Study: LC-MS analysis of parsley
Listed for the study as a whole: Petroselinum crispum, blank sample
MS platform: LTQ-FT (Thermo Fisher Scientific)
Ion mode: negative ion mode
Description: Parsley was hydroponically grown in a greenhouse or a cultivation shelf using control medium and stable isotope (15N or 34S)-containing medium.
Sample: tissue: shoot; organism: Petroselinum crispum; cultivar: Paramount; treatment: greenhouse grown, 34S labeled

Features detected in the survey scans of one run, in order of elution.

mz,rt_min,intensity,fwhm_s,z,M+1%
922.5800,11.53,2.7e4,14,-,-
644.8688,11.53,2.6e4,9,-,-
552.5207,11.53,2.6e4,23,-,-
690.6482,11.53,2.6e4,21,-,-
760.7241,11.53,2.3e4,7,-,-
542.7334,11.53,2.1e4,9,-,-
392.9847,11.57,3.3e4,14,-,-
530.7068,11.57,3.3e4,9,-,-
480.4513,11.57,2.6e4,52,-,-
476.9459,11.57,2.5e4,12,-,-
309.0233,11.57,2.4e4,14,-,-
718.8003,11.57,2.1e4,9,-,-
560.9073,11.57,1.9e4,9,-,-
581.6164,11.61,4.1e4,11,-,-
225.0616,11.61,3.8e4,14,-,-
613.9131,11.61,2.4e4,11,-,-
284.0989,11.65,5.1e4,7,-,-
215.0327,11.65,2.0e4,11,-,-
552.5115,11.68,2.1e4,34,-,-
215.0330,11.72,2.5e4,9,-,-
312.0937,11.72,2.5e4,9,-,-
379.0826,11.76,2.2e4,11,-,-
474.1467,11.79,2.2e4,20,1,17
561.1106,11.79,2.0e4,16,-,-
329.0870,11.83,4.6e4,16,1,11
516.1620,11.83,1.9e4,18,-,-
364.1046,11.83,1.7e4,13,-,-
145.0617,11.87,6.2e4,13,-,-
328.1281,11.87,3.1e4,16,-,-
474.1970,11.87,2.2e4,11,1,21
671.2025,11.87,1.8e4,18,-,-
626.2541,11.90,5.2e4,13,1,30
736.3456,11.90,4.8e4,11,1,23
341.1092,11.90,4.0e4,16,-,-
533.3072,11.90,3.1e4,11,-,-
284.1384,11.90,3.0e4,16,-,-
643.3994,11.90,2.9e4,9,-,-
526.2121,11.90,2.9e4,18,-,-
636.2832,11.90,2.7e4,11,-,-
381.1991,11.90,2.5e4,11,-,-
